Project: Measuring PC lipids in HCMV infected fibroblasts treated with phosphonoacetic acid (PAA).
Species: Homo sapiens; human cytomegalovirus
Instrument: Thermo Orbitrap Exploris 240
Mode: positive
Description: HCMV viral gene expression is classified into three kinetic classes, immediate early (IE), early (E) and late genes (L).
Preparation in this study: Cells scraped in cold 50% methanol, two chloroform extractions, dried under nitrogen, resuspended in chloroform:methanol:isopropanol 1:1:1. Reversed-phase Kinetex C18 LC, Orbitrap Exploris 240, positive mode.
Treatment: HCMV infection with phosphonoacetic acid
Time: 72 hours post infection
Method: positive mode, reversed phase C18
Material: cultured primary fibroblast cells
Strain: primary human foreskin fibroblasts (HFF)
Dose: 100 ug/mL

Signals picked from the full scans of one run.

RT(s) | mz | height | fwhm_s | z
511 | 862.6855 | 2.0e5 | 9 | -
511 | 732.5884 | 1.4e5 | 8 | -
511 | 962.5443 | 1.2e5 | 12 | -
511 | 453.3667 | 1.1e5 | 6 | -
511 | 848.6179 | 1.0e5 | 10 | -
511 | 974.6539 | 9.5e4 | 11 | -
511 | 708.4939 | 9.3e4 | 5 | -
511 | 641.5115 | 8.3e4 | 9 | -
511 | 720.6500 | 7.8e4 | 4 | -
511 | 854.6022 | 7.1e4 | 8 | -
512 | 800.6515 | 7.6e5 | 20 | 1
512 | 577.5186 | 6.7e5 | 6 | 1
512 | 633.4854 | 6.2e5 | 6 | 1
512 | 823.6669 | 3.5e5 | 9 | -
512 | 339.2894 | 3.2e5 | 6 | -
512 | 1186.8159 | 2.7e5 | 4 | -
512 | 1007.7883 | 2.5e5 | 5 | 1
512 | 1164.8342 | 2.3e5 | 4 | -
512 | 785.6220 | 2.1e5 | 8 | -
512 | 639.5668 | 2.0e5 | 5 | -
512 | 712.4859 | 1.1e5 | 12 | -
512 | 916.6781 | 1.0e5 | 34 | -
512 | 439.4624 | 7.7e4 | 11 | -
513 | 705.6867 | 7.4e5 | 6 | 1
513 | 690.6507 | 4.0e5 | 6 | 1
513 | 850.6343 | 3.9e5 | 5 | -
514 | 719.7023 | 7.0e5 | 6 | 1
514 | 684.5690 | 2.8e5 | 6 | 1
514 | 489.3129 | 9.5e4 | 15 | -
514 | 898.6502 | 8.3e4 | 13 | -
514 | 821.5213 | 8.0e4 | 8 | -
514 | 852.5867 | 7.9e4 | 10 | -
514 | 841.5786 | 6.5e4 | 4 | -
515 | 808.6208 | 4.8e5 | 14 | 1
515 | 848.6531 | 2.1e5 | 22 | -
515 | 1058.8729 | 1.8e5 | 5 | -
515 | 830.6034 | 1.7e5 | 11 | -
515 | 419.3156 | 1.1e5 | 28 | -
515 | 734.6048 | 8.7e4 | 9 | -
515 | 704.5783 | 8.1e4 | 14 | -
516 | 802.5702 | 2.9e5 | 8 | -
516 | 622.6127 | 2.6e5 | 5 | -
516 | 608.5978 | 2.2e5 | 4 | -
516 | 773.6533 | 1.3e5 | 6 | -
516 | 1000.6193 | 1.1e5 | 11 | -
516 | 974.6044 | 8.9e4 | 8 | -
516 | 959.6413 | 8.7e4 | 7 | -
517 | 618.5453 | 2.6e5 | 6 | 1
517 | 216.1958 | 1.8e5 | 25 | -
517 | 623.5011 | 1.7e5 | 6 | -
517 | 361.2738 | 1.5e5 | 5 | -
517 | 660.5920 | 1.0e5 | 7 | -
517 | 601.5189 | 8.1e4 | 5 | -
517 | 902.6693 | 8.0e4 | 7 | -
518 | 643.5272 | 7.6e5 | 7 | 1
518 | 694.6343 | 6.0e5 | 6 | 1
518 | 780.5891 | 5.8e5 | 7 | 1
518 | 708.6500 | 4.3e5 | 6 | 1
518 | 970.6538 | 4.1e5 | 5 | -
518 | 659.5012 | 2.7e5 | 6 | 1
518 | 1224.9556 | 2.6e5 | 5 | 1
518 | 632.6337 | 2.2e5 | 5 | -
518 | 650.6444 | 1.8e5 | 5 | -
518 | 546.4150 | 1.4e5 | 54 | -
518 | 907.2599 | 1.1e5 | 16 | -
518 | 526.4309 | 1.1e5 | 50 | -
518 | 485.4673 | 9.9e4 | 12 | -
518 | 938.5442 | 9.5e4 | 8 | -
518 | 818.5904 | 9.0e4 | 15 | -
518 | 835.5267 | 8.1e4 | 6 | -
518 | 520.4357 | 7.6e4 | 10 | -
519 | 856.7347 | 2.1e5 | 5 | 1
519 | 849.6830 | 2.0e5 | 14 | -
519 | 788.5459 | 1.1e5 | 9 | -
519 | 803.5731 | 1.1e5 | 12 | 1
519 | 1091.6865 | 9.0e4 | 10 | -
519 | 206.1904 | 7.2e4 | 6 | -
520 | 520.5085 | 4.2e5 | 6 | 1
520 | 721.7180 | 2.9e5 | 5 | 1
520 | 698.2548 | 2.5e5 | 10 | 1
520 | 603.5341 | 2.5e5 | 7 | 1
520 | 707.7022 | 1.6e5 | 5 | -
520 | 660.6139 | 1.4e5 | 19 | -
520 | 248.0255 | 8.8e4 | 29 | -
521 | 735.7341 | 5.1e5 | 5 | 1
521 | 656.5957 | 3.8e5 | 6 | -
521 | 746.6657 | 3.7e5 | 7 | 1
521 | 876.6671 | 3.2e5 | 5 | 1
521 | 897.7867 | 2.4e5 | 4 | -
521 | 939.8335 | 2.2e5 | 6 | 1
521 | 875.6563 | 2.2e5 | 28 | -
521 | 732.6494 | 1.8e5 | 6 | -
521 | 911.8027 | 1.7e5 | 4 | -
521 | 820.7019 | 1.7e5 | 4 | -
521 | 693.6866 | 1.7e5 | 4 | -
521 | 683.5008 | 1.4e5 | 4 | -
521 | 708.7013 | 1.3e5 | 5 | -
521 | 836.5431 | 9.4e4 | 12 | -
521 | 512.4158 | 8.3e4 | 10 | -
521 | 205.0859 | 6.3e4 | 9 | -
521 | 687.2035 | 6.2e4 | 9 | -
522 | 704.6187 | 4.3e5 | 5 | 1
522 | 667.5270 | 3.7e5 | 6 | 1
522 | 730.6128 | 3.6e5 | 4 | -
522 | 806.6033 | 3.4e5 | 9 | 1
522 | 565.5186 | 2.7e5 | 5 | -
522 | 718.6339 | 2.4e5 | 5 | -
522 | 644.5608 | 2.2e5 | 5 | -
522 | 684.6495 | 2.2e5 | 6 | -
522 | 605.5117 | 1.7e5 | 5 | -
522 | 642.6031 | 1.1e5 | 4 | -
522 | 341.3051 | 1.1e5 | 8 | -
522 | 670.6342 | 7.8e4 | 4 | -
523 | 672.6287 | 2.3e5 | 7 | -
523 | 779.5925 | 1.2e5 | 22 | -
523 | 238.1670 | 1.1e5 | 8 | -
523 | 835.6663 | 4.1e5 | 7 | -
523 | 935.6502 | 1.2e5 | 12 | -
524 | 892.6793 | 5.3e5 | 15 | 1
524 | 548.5036 | 5.0e5 | 5 | 1
524 | 874.6532 | 3.9e5 | 28 | -
524 | 1024.7641 | 1.7e5 | 5 | -
524 | 590.5508 | 1.4e5 | 4 | -
524 | 549.2406 | 1.0e5 | 9 | -
524 | 918.6169 | 1.0e5 | 14 | -
524 | 718.5381 | 9.4e4 | 13 | -
524 | 453.4777 | 8.4e4 | 8 | -
524 | 701.4090 | 8.1e4 | 5 | -
524 | 244.2271 | 6.5e4 | 8 | -
525 | 804.5465 | 5.5e5 | 278 | -
525 | 626.5717 | 1.6e5 | 7 | -
525 | 355.0698 | 1.0e5 | 19 | -
525 | 362.9262 | 9.8e4 | 26 | -
525 | 566.8881 | 9.5e4 | 11 | -
525 | 570.4574 | 9.2e4 | 19 | -
525 | 422.3266 | 8.0e4 | 8 | -
525 | 1075.7135 | 7.4e4 | 11 | -
526 | 853.6548 | 3.5e5 | 9 | 1
526 | 850.6672 | 3.4e5 | 15 | 1
526 | 706.6125 | 2.8e5 | 4 | -
526 | 895.6408 | 1.7e5 | 8 | -
526 | 989.6310 | 1.5e5 | 11 | 1
526 | 217.1071 | 9.3e4 | 15 | -
526 | 775.6063 | 7.8e4 | 8 | -
527 | 824.6142 | 3.0e5 | 6 | 1
527 | 838.1837 | 2.6e5 | 8 | -
527 | 905.6689 | 2.6e5 | 7 | 1
527 | 660.6301 | 2.4e5 | 4 | -
527 | 922.6578 | 2.4e5 | 14 | -
527 | 896.6367 | 2.2e5 | 17 | 1
527 | 900.6687 | 1.8e5 | 20 | -
527 | 1031.6165 | 1.1e5 | 12 | -
527 | 1058.6338 | 9.6e4 | 9 | -
527 | 1041.6451 | 9.1e4 | 7 | -
527 | 878.6422 | 8.8e4 | 6 | -
527 | 812.6474 | 7.0e4 | 5 | -
528 | 1109.6319 | 3.6e5 | 12 | 1
528 | 1245.6054 | 1.8e5 | 7 | -
528 | 880.6774 | 1.2e5 | 13 | -
528 | 439.4620 | 1.1e5 | 7 | -
528 | 453.3667 | 8.6e4 | 15 | -
529 | 869.6821 | 6.0e5 | 15 | -
529 | 721.5952 | 6.0e5 | 5 | 1
529 | 681.6862 | 5.6e5 | 5 | -
529 | 863.6978 | 5.2e5 | 12 | 1
529 | 716.6399 | 4.9e5 | 6 | -
529 | 758.6870 | 4.5e5 | 6 | 1
529 | 800.7339 | 3.8e5 | 5 | 1
529 | 834.6378 | 2.6e5 | 7 | 1
529 | 772.7028 | 2.4e5 | 5 | 1
529 | 786.7181 | 2.1e5 | 7 | -
529 | 681.6021 | 1.9e5 | 4 | 1
529 | 832.6183 | 1.1e5 | 7 | -
529 | 737.5697 | 9.1e4 | 4 | -
529 | 201.2043 | 8.4e4 | 16 | -
530 | 695.7017 | 6.1e5 | 4 | 1
530 | 826.6677 | 4.8e5 | 22 | -
530 | 850.6296 | 4.5e5 | 6 | 1
530 | 848.6954 | 3.5e5 | 6 | -
530 | 826.7124 | 3.4e5 | 5 | -
530 | 660.5688 | 2.5e5 | 4 | -
530 | 666.6507 | 2.5e5 | 4 | -
530 | 1034.8728 | 2.3e5 | 5 | 1
530 | 975.6634 | 1.9e5 | 9 | -
530 | 999.6728 | 1.7e5 | 10 | 1
530 | 923.6603 | 1.5e5 | 13 | -
530 | 872.6097 | 1.2e5 | 4 | -
530 | 856.6189 | 9.3e4 | 4 | -
531 | 642.5662 | 3.0e5 | 5 | 1
531 | 857.6825 | 1.5e5 | 13 | -
531 | 425.4462 | 1.1e5 | 28 | -
531 | 788.5451 | 8.7e4 | 4 | -
532 | 810.6365 | 2.6e5 | 12 | 1
532 | 555.5344 | 2.5e5 | 5 | -
532 | 820.5212 | 1.9e5 | 24 | -
533 | 1318.2320 | 7.9e5 | 4 | 1
533 | 1060.8879 | 7.5e5 | 5 | 1
533 | 763.7288 | 4.2e5 | 5 | 1
533 | 827.6705 | 2.6e5 | 16 | -
533 | 612.6080 | 1.6e5 | 7 | -
